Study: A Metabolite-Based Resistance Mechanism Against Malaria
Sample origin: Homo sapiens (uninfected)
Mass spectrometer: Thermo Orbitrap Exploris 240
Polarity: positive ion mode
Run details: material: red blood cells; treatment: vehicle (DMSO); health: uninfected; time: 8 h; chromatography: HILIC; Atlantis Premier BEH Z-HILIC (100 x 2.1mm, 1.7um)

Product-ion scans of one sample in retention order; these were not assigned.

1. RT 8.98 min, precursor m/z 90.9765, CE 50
No., m/z, abundance
1, 44.0494, 80
2, 45.0528, 100
3, 60.8275, 77
4, 70.0881, 78
5, 83.6223, 63

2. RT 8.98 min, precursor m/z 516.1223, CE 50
No., m/z, abundance
1, 61.5628, 51
2, 79.8322, 45
3, 108.3866, 47
4, 136.0484, 100
5, 154.0589, 75
6, 158.2057, 48

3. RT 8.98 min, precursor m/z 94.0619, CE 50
No., m/z, abundance
1, 47.0532, 100
2, 56.9928, 9
3, 94.0654, 14

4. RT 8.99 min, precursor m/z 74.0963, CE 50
No., m/z, abundance
1, 46.0651, 11
2, 74.0964, 100

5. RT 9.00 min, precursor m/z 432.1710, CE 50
No., m/z, abundance
1, 52.9925, 90
2, 60.4915, 96
3, 85.3360, 100
4, 89.6936, 83

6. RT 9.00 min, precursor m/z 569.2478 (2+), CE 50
No., m/z, abundance
1, 154.9508, 59
2, 176.0396, 100
3, 564.4531, 60
4, 572.7886, 57
5, 806.0128, 73

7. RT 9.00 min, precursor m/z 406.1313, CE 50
No., m/z, abundance
1, 94.6340, 32
2, 100.6867, 37
3, 112.8686, 34
4, 137.8672, 34
5, 406.1313, 100

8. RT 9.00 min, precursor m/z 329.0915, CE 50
No., m/z, abundance
1, 80.2646, 13
2, 134.0189, 49
3, 176.0406, 100
4, 240.6414, 14
5, 306.7690, 13

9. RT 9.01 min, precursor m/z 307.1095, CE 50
No., m/z, abundance
1, 86.9932, 9
2, 134.0191, 44
3, 176.0406, 100
4, 273.7502, 9

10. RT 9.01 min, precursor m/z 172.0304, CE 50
No., m/z, abundance
1, 40.9612, 100
2, 48.0012, 20
3, 50.9811, 16
4, 75.8840, 16
5, 109.1010, 30
6, 126.1007, 20

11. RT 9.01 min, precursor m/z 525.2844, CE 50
No., m/z, abundance
1, 64.8952, 63
2, 90.1258, 59
3, 132.0770, 100
4, 281.8017, 57

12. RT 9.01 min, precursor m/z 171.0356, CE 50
No., m/z, abundance
1, 42.9759, 34
2, 46.0651, 98
3, 55.0540, 43
4, 72.0443, 100
5, 72.0808, 38
6, 89.0411, 34
7, 89.0709, 64

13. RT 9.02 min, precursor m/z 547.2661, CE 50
No., m/z, abundance
1, 83.0107, 43
2, 97.0993, 47
3, 154.0585, 100
4, 256.8141, 49

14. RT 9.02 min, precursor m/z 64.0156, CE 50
No., m/z, abundance
1, 40.5302, 79
2, 40.9492, 74
3, 42.1474, 80
4, 42.3802, 87
5, 42.7076, 79
6, 42.9121, 66
7, 43.0886, 80
8, 43.8995, 85
9, 46.6079, 100
10, 47.0538, 88
11, 51.4220, 87
12, 51.9926, 77
13, 53.9642, 66
14, 55.0143, 77
15, 55.0187, 70
16, 57.8374, 82
17, 58.2930, 78
18, 60.8295, 76
19, 61.0633, 72
20, 61.1807, 76
21, 62.3520, 79
22, 62.3607, 79

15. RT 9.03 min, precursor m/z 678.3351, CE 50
No., m/z, abundance
1, 117.0803, 64
2, 136.0483, 86
3, 154.0584, 100
4, 181.8528, 52

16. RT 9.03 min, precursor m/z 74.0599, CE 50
No., m/z, abundance
1, 46.0651, 100
2, 74.0601, 6

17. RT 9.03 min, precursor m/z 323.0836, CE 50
No., m/z, abundance
1, 50.5349, 99
2, 55.1443, 87
3, 58.2366, 100
4, 75.1161, 99
5, 76.4925, 94
6, 77.1444, 88
7, 127.4457, 92
8, 242.6167, 91

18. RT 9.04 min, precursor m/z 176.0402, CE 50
No., m/z, abundance
1, 86.9929, 27
2, 87.0184, 18
3, 134.0185, 100
4, 152.8289, 19
5, 176.0402, 48

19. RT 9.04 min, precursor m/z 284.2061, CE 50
No., m/z, abundance
1, 54.9966, 84
2, 171.9833, 88
3, 213.8626, 100
4, 236.9573, 95

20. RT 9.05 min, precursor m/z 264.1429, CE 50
No., m/z, abundance
1, 69.3819, 27
2, 90.0549, 40
3, 94.0620, 26
4, 132.0771, 100

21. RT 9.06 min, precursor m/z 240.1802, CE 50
No., m/z, abundance
1, 50.0252, 65
2, 52.0825, 72
3, 53.0037, 67
4, 55.9255, 82
5, 57.9663, 67
6, 58.8997, 71
7, 76.0187, 88
8, 78.0553, 75
9, 81.9607, 81
10, 90.9746, 73
11, 95.0274, 77
12, 97.1007, 85
13, 110.9163, 89
14, 123.1075, 100
15, 132.8704, 73
16, 147.8816, 74
17, 170.1882, 82
18, 178.1588, 76
19, 184.0813, 73
20, 201.9958, 87
21, 204.1515, 73
22, 213.2039, 77

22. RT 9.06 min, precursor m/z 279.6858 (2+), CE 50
No., m/z, abundance
1, 72.8680, 47
2, 183.1483, 42
3, 206.1515, 59
4, 279.6869, 100
5, 355.3001, 51
6, 532.8492, 40

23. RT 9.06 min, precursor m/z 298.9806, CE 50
No., m/z, abundance
1, 78.2697, 97
2, 79.0597, 80
3, 94.1992, 85
4, 99.5590, 100
5, 228.4238, 93
6, 241.6438, 85
7, 248.8339, 83

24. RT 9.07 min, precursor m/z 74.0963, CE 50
No., m/z, abundance
1, 46.0651, 10
2, 74.0964, 100

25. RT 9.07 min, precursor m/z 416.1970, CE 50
No., m/z, abundance
1, 63.2608, 39
2, 68.1171, 39
3, 92.3075, 37
4, 102.7754, 36
5, 136.0476, 100
6, 154.0587, 49
7, 228.3130, 41
8, 311.9563, 40

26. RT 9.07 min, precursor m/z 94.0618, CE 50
No., m/z, abundance
1, 47.0531, 100
2, 47.8937, 6
3, 48.2511, 7
4, 77.6834, 6
5, 94.0651, 10

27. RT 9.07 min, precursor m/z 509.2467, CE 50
No., m/z, abundance
1, 92.1118, 100
2, 107.0555, 84
3, 247.1095, 92
4, 270.0196, 91

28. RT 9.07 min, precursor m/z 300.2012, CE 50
No., m/z, abundance
1, 86.1216, 92
2, 96.5556, 100
3, 109.4127, 89
4, 192.6823, 97

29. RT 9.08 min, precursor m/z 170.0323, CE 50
No., m/z, abundance
1, 149.3882, 76
2, 170.0338, 100

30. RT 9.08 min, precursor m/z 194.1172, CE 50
No., m/z, abundance
1, 58.0652, 24
2, 107.0493, 18
3, 135.0441, 100
4, 194.1175, 45
